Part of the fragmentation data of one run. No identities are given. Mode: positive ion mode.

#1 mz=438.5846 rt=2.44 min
129.100(42)
143.116(100)
148.060(19)
169.096(19)
171.112(92)
172.116(21)
186.125(27)
221.086(20)
226.115(16)
240.133(20)
259.076(18)
283.137(28)
301.149(22)
305.095(19)

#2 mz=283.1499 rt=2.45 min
133.082(6)
141.090(7)
172.058(5)
201.129(9)
217.120(7)
233.057(6)
247.131(8)
251.086(11)
265.141(22)
266.146(9)
267.150(6)
281.133(18)
281.214(5)
283.152(100)

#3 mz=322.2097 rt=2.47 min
115.053(5)
129.101(34)
130.109(5)
141.102(4)
157.095(17)
186.120(6)
214.117(6)
260.188(5)
267.195(5)
281.122(5)
285.141(5)
299.208(11)
317.220(6)
322.209(100)

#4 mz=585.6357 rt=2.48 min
110.074(5)
129.103(9)
186.122(7)
189.090(7)
199.070(5)
201.122(4)
203.066(4)
217.080(4)
221.073(6)
325.165(5)
337.106(4)
352.161(4)
540.283(4)
585.635(100)

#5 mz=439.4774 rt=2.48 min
110.074(18)
129.102(52)
186.126(18)
221.074(29)
253.091(19)
263.147(36)
430.471(42)
430.723(37)
434.976(71)
435.225(60)
435.473(22)
435.727(19)
437.253(35)
439.478(100)

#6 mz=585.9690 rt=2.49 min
110.071(4)
129.101(9)
186.123(4)
199.075(4)
201.121(5)
267.152(7)
283.112(4)
283.150(6)
314.179(5)
337.104(6)
352.160(6)
518.290(6)
540.291(4)
585.969(100)

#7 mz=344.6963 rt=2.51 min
105.033(24)
107.048(6)
139.086(6)
149.091(5)
163.075(100)
164.078(16)
181.051(6)
187.109(5)
215.101(7)
221.116(5)
273.124(6)
317.101(6)
343.191(6)
344.696(15)

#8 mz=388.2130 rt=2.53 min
118.086(45)
129.102(11)
159.112(24)
167.072(15)
205.117(39)
226.121(12)
298.174(11)
315.208(15)
320.143(24)
329.678(12)
356.207(15)
379.207(46)
379.708(20)
388.211(100)

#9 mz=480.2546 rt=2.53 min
137.058(68)
186.123(11)
247.129(13)
265.084(19)
277.117(13)
285.109(19)
297.109(26)
309.110(15)
315.121(59)
316.123(13)
337.101(20)
463.174(18)
464.173(12)
480.253(100)

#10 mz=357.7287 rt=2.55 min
105.032(14)
129.101(15)
132.101(3)
143.117(34)
163.075(100)
164.079(5)
171.113(46)
228.133(5)
317.220(4)
322.208(4)
343.152(11)
348.725(7)
349.217(3)
357.728(68)

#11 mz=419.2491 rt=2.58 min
115.050(10)
147.072(13)
148.056(11)
173.129(17)
177.095(10)
201.120(10)
245.186(69)
260.158(11)
270.143(100)
288.153(42)
289.157(22)
401.241(10)
411.881(10)
419.248(19)

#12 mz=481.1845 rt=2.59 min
122.033(18)
137.059(78)
167.070(11)
222.063(21)
225.087(14)
237.096(14)
251.069(17)
271.094(12)
281.137(11)
283.093(14)
297.109(30)
315.122(100)
316.120(27)
317.127(14)

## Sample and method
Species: Homo sapiens
Acquired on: maXis
Study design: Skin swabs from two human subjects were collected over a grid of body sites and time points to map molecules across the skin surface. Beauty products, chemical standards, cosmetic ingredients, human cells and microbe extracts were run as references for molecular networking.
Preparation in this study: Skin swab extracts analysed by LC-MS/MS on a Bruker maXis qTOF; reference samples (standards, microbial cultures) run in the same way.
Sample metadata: material: skin swab
Data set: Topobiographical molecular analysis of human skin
